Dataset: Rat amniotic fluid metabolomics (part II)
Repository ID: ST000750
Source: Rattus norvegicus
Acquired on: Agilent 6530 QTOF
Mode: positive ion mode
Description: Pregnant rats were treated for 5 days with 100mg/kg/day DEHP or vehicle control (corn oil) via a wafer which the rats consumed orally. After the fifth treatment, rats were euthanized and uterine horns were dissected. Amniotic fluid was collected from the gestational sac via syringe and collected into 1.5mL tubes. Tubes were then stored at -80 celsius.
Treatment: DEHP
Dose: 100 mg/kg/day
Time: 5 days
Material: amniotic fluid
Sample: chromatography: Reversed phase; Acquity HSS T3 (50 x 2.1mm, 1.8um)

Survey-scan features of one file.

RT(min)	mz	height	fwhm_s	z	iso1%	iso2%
0.49	110.009	1.1e6	3	1	16	14
0.49	151.035	5.2e5	3	1	18	14
0.49	251.160	1.3e4	3	1	15	-
0.49	128.019	1.2e4	3	-	-	-
0.50	223.989	1.0e5	3	-	-	-
0.50	224.991	3.1e4	3	-	-	-
0.50	225.988	3.0e4	3	1	20	7
0.50	265.016	1.8e4	3	-	-	-
0.50	66.019	1.1e4	3	-	-	-
0.51	146.165	1.3e5	6	-	-	-
0.51	133.097	3.3e4	3	-	-	-
0.51	116.071	1.5e4	3	-	-	-
0.52	147.113	4.8e5	3	1	7	1
0.52	130.086	1.0e5	3	1	7	-
0.52	203.223	2.2e4	3	1	13	-
0.52	215.088	1.9e4	2	-	-	-
0.52	64.016	1.3e4	3	-	-	-
0.52	84.081	1.0e4	3	-	-	-
0.53	509.020	1.5e4	2	1	27	-
0.53	373.045	1.5e4	3	1	21	-
0.53	204.957	1.4e4	3	-	-	-
0.53	441.032	1.1e4	3	-	-	-
0.54	169.095	7.3e4	4	1	8	-
0.54	531.015	3.3e4	3	-	-	-
0.54	463.028	2.8e4	3	1	12	-
0.54	272.945	2.7e4	3	1	18	15
0.54	408.920	1.9e4	2	1	20	17
0.54	666.990	1.5e4	2	-	-	-
0.54	340.933	1.2e4	3	-	-	-
0.54	476.909	1.1e4	2	1	23	-
0.54	544.897	1.1e4	2	-	-	-
0.54	226.952	4.3e5	2	1	3	1
0.54	90.977	1.7e5	3	-	-	-
0.54	158.964	1.3e5	3	-	-	-
0.54	327.052	9.8e4	3	1	10	-
0.54	430.916	8.1e4	2	-	-	-
0.54	362.928	7.3e4	2	-	-	-
0.54	498.903	4.4e4	2	1	9	-
0.54	566.890	3.5e4	2	-	-	-
0.54	702.866	3.0e4	2	-	-	-
0.54	259.065	2.9e4	3	1	10	-
0.54	242.926	2.5e4	2	-	-	-
0.54	294.940	2.4e4	2	-	-	-
0.54	395.040	2.3e4	3	-	-	-
0.54	599.003	2.0e4	2	-	-	-
0.54	734.978	1.1e4	3	-	-	-
0.54	177.061	1.1e4	3	-	-	-
0.55	191.077	1.2e5	4	1	7	-
0.55	352.897	1.9e4	2	-	-	-
0.55	164.920	1.2e4	2	-	-	-
0.56	216.923	1.2e5	2	-	-	-
0.56	218.920	3.9e4	2	-	-	-
0.56	427.153	3.6e4	2	1	16	-
0.56	573.244	1.2e4	2	-	-	-
0.56	495.140	1.1e4	3	-	-	-
0.56	473.144	1.0e4	4	1	32	-
0.62	494.826	1.1e4	2	-	-	-
0.63	61.023	4.4e5	2	1	2	-
0.63	140.047	7.0e4	2	1	5	-
0.63	292.176	6.1e4	2	1	13	-
0.63	121.051	5.3e4	3	1	5	-
0.63	306.192	3.1e4	2	-	-	-
0.63	318.947	1.9e4	2	-	-	-
0.63	279.169	1.6e4	2	-	-	-
0.63	376.908	1.2e4	3	-	-	-
0.63	378.905	1.2e4	2	-	-	-
0.63	194.135	1.1e4	2	-	-	-
0.64	257.125	1.1e5	2	1	11	-
0.64	235.142	1.4e4	2	-	-	-
0.64	180.993	1.0e4	3	-	-	-
0.64	132.056	4.3e5	3	1	6	1
0.64	203.128	1.2e5	2	-	-	-
0.64	249.134	1.0e5	3	1	11	-
0.64	154.037	8.0e4	3	-	-	-
0.64	320.208	5.4e4	2	-	-	-
0.64	136.027	2.3e4	3	-	-	-
0.64	170.013	1.7e4	2	-	-	-
0.64	90.036	1.5e4	3	-	-	-
0.64	176.019	1.2e4	3	-	-	-
0.65	283.143	5.5e4	2	-	-	-
0.65	346.225	3.4e4	2	-	-	-
0.65	219.148	1.6e4	2	-	-	-
0.66	116.052	1.3e6	2	1	6	-
0.66	70.049	2.6e5	2	1	5	-
0.66	138.033	1.5e5	2	1	7	-
0.66	275.151	7.0e4	2	-	-	-
0.66	160.014	3.7e4	2	-	-	-
0.66	247.180	3.5e4	2	-	-	-
0.66	318.193	1.5e4	2	-	-	-
0.66	332.209	1.0e4	2	-	-	-
0.66	303.206	1.0e4	3	-	-	-
0.71	130.079	1.8e4	3	-	-	-
0.72	451.002	1.8e4	3	1	16	-
0.72	216.011	1.7e4	3	-	-	-
0.72	429.020	1.6e4	3	-	-	-
0.72	61.035	1.5e4	4	-	-	-
0.72	472.984	1.2e4	3	1	21	-
0.72	189.126	1.1e4	3	-	-	-
0.73	147.068	2.3e4	3	-	-	-
0.80	135.004	3.8e4	5	-	-	-
